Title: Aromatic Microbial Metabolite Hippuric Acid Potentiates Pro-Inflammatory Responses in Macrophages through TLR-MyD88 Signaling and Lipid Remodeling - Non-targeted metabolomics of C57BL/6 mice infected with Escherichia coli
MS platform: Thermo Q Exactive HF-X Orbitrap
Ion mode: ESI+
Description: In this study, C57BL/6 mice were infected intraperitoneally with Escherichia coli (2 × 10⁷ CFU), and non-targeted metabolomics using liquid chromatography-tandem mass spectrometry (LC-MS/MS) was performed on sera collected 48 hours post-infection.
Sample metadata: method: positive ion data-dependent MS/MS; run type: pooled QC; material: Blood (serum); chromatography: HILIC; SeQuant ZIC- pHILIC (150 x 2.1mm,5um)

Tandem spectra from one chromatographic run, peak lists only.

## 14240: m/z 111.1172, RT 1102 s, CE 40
#peak_mz, I
55.0183, 42
55.0547, 100
69.0700, 64
70.0653, 52
83.0493, 41
83.0606, 46
93.0703, 28

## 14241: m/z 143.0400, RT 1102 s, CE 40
#peak_mz, I
52.4245, 46
83.0861, 47
97.1014, 100
101.5212, 50

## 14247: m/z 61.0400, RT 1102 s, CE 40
#peak_mz, I
50.0164, 1
61.0400, 100

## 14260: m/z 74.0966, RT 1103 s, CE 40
#peak_mz, I
56.0498, 3
74.0966, 100

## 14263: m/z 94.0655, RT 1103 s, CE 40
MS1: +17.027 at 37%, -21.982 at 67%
#peak_mz, I
78.7943, 2
94.0654, 100

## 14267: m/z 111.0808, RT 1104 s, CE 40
#peak_mz, I
55.0182, 28
55.0547, 34
69.0703, 45
70.0654, 28
72.9221, 17
83.0607, 28
93.0698, 24
111.0811, 100

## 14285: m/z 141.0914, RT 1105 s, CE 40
#peak_mz, I
112.0872, 100

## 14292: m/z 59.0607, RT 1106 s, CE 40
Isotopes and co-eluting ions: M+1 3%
#peak_mz, I
59.0607, 100

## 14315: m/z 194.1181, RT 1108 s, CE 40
#peak_mz, I
59.0495, 1
71.0732, 4
72.0810, 23
84.0808, 1
98.9845, 17
123.0114, 11
135.0444, 2
147.0811, 1
158.9612, 54
176.9718, 100
194.1151, 4

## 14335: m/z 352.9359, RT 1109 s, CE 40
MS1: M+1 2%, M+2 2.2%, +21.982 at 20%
#peak_mz, I
98.9844, 15
158.9611, 48
176.9717, 100
352.9376, 1

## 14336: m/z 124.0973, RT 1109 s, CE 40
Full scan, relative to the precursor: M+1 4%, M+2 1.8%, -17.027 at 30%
#peak_mz, I
96.9113, 100
118.9531, 91

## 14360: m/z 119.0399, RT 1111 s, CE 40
#peak_mz, I
60.0767, 16
68.8862, 10
91.0545, 100
96.0238, 13

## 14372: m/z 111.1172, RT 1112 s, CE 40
#peak_mz, I
55.0182, 34
55.0546, 100
69.0700, 52
70.0651, 45
83.0605, 40
91.0547, 31
93.0705, 33
98.9377, 30

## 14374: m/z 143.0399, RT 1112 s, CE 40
#peak_mz, I
97.1010, 100
121.0236, 51

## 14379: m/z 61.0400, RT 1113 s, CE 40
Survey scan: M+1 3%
#peak_mz, I
52.6817, 1
61.0399, 100

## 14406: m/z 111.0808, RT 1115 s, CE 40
#peak_mz, I
55.0546, 37
69.0701, 40
70.0655, 37
93.0703, 27
111.0809, 100

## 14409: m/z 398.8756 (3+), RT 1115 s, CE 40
#peak_mz, I
227.6317, 4
227.6555, 2
304.2127, 5
364.0175, 2
380.8687, 9
398.8767, 100
416.8762, 4

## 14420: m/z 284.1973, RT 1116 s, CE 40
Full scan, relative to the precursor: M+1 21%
#peak_mz, I
154.0042, 54
237.8379, 61
239.1395, 100

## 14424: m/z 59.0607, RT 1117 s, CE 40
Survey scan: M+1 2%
#peak_mz, I
53.0341, 1
59.0607, 100

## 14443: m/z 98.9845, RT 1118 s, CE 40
#peak_mz, I
71.0493, 4
82.0286, 3
98.9844, 100

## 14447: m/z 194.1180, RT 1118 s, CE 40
#peak_mz, I
59.0493, 1
71.0732, 4
72.0810, 23
97.0049, 1
98.9844, 17
123.0113, 10
135.0441, 2
147.0810, 2
158.9610, 58
176.9716, 100
194.1182, 4

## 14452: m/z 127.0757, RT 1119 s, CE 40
#peak_mz, I
71.0151, 30
81.0699, 100
109.0647, 37
127.0741, 51

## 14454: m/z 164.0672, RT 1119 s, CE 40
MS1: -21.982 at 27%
#peak_mz, I
82.0140, 46
100.0247, 100
106.0371, 23
118.0354, 26
164.0701, 12

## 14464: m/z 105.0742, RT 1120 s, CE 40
#peak_mz, I
52.9122, 13
53.0391, 17
79.0546, 21
95.0493, 69
105.0703, 100

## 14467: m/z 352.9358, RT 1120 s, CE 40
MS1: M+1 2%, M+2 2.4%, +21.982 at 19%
#peak_mz, I
98.9845, 16
158.9611, 50
176.9717, 100

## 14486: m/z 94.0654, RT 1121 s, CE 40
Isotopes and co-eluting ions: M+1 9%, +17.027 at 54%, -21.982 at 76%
#peak_mz, I
53.6164, 2
62.8518, 3
71.0291, 2
84.0872, 2
94.0654, 100

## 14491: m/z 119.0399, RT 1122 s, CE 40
#peak_mz, I
60.0765, 14
91.0545, 100
96.0233, 19

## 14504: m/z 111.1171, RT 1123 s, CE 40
#peak_mz, I
55.0548, 84
69.0702, 100
70.0655, 77
83.0606, 59
93.0704, 51

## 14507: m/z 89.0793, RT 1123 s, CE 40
#peak_mz, I
71.0687, 23
72.0446, 43
72.0809, 9
76.9617, 7
89.0791, 100

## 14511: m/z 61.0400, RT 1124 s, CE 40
#peak_mz, I
61.0399, 100

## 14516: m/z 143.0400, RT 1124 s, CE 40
#peak_mz, I
59.0496, 78
97.1012, 100

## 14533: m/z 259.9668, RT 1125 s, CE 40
#peak_mz, I
176.9744, 2
200.9301, 1
218.9402, 7
236.9509, 100
254.9617, 1

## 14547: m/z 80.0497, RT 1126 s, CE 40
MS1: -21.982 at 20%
#peak_mz, I
53.0390, 1
80.0496, 100

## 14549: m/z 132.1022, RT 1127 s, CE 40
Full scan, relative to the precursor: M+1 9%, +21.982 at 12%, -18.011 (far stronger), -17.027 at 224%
#peak_mz, I
67.1658, 100

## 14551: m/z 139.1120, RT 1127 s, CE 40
#peak_mz, I
111.0913, 76
139.1125, 100

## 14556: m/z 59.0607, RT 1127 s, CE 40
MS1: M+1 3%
#peak_mz, I
59.0607, 100

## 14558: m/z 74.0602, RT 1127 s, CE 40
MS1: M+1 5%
#peak_mz, I
56.0497, 1
74.0602, 100

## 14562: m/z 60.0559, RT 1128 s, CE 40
#peak_mz, I
60.0448, 58
60.0559, 100
60.0811, 50

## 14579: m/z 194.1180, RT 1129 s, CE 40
#peak_mz, I
59.0493, 2
71.0731, 4
72.0810, 25
97.0046, 1
98.9844, 18
123.0114, 11
135.0444, 3
158.9610, 58
176.9716, 100
194.1181, 4

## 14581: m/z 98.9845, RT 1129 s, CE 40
#peak_mz, I
71.0494, 2
98.9845, 100

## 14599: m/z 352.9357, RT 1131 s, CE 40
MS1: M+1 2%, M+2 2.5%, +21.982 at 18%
#peak_mz, I
98.9844, 15
158.9610, 47
176.9716, 100

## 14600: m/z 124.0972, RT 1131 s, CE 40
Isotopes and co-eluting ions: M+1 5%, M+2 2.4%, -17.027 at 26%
#peak_mz, I
90.9654, 100
101.9600, 86
122.0829, 78

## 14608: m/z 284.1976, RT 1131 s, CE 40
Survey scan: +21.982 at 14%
#peak_mz, I
70.0291, 89
89.7999, 96
89.9626, 98
93.3839, 91
119.4778, 93
131.1872, 98
158.6520, 100

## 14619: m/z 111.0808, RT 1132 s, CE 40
#peak_mz, I
55.0181, 14
55.0546, 39
69.0703, 17
70.0655, 22
83.0493, 22
83.0606, 18
93.0702, 28
98.9051, 12
106.9088, 13
111.0821, 100

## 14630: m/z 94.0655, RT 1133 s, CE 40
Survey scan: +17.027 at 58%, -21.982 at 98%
#peak_mz, I
53.4160, 3
82.8482, 2
94.0655, 100

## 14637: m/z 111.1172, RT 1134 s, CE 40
#peak_mz, I
55.0182, 29
55.0546, 68
69.0700, 100
70.0654, 38
83.0603, 30
93.0705, 54

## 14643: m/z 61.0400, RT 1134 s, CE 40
#peak_mz, I
61.0400, 100

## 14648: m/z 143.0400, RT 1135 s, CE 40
#peak_mz, I
53.9574, 44
59.0493, 61
62.7124, 50
69.5070, 54
86.1549, 52
97.1013, 100
121.2930, 51

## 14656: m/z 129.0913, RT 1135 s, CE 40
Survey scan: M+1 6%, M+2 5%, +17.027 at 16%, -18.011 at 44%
#peak_mz, I
58.3051, 100

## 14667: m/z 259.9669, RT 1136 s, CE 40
#peak_mz, I
200.9296, 1
218.9400, 9
236.9509, 100
254.9630, 1
259.9705, 2

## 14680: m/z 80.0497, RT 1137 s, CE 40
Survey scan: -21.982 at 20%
#peak_mz, I
80.0247, 3
80.0497, 100

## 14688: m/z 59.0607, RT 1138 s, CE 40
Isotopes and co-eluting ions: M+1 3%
#peak_mz, I
59.0607, 100

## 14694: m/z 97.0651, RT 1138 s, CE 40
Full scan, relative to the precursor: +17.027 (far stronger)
#peak_mz, I
79.0546, 19
97.0651, 100

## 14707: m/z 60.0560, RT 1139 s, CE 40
#peak_mz, I
60.0447, 42
60.0559, 100
60.0811, 37

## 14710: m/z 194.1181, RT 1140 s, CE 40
#peak_mz, I
56.0498, 1
58.0657, 2
59.0495, 2
70.0653, 2
71.0732, 12
72.0810, 61
84.0809, 1
98.9845, 17
107.0494, 1
123.0114, 26
135.0444, 6
147.0809, 3
158.9612, 57
176.9717, 100
194.1150, 11

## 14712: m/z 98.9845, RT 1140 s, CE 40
#peak_mz, I
52.9809, 3
71.0493, 4
81.0700, 3
82.0291, 5
98.9845, 100

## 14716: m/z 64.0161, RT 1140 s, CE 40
#peak_mz, I
52.4671, 100

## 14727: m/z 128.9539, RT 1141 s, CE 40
#peak_mz, I
55.0544, 15
62.9821, 24
69.0704, 24
83.0859, 21
128.9539, 100

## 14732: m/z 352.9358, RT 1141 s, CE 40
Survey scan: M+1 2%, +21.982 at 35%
#peak_mz, I
98.9845, 16
158.9612, 46
176.9718, 100
193.1350, 1

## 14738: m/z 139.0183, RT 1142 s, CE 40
#peak_mz, I
51.0346, 62
111.0920, 100
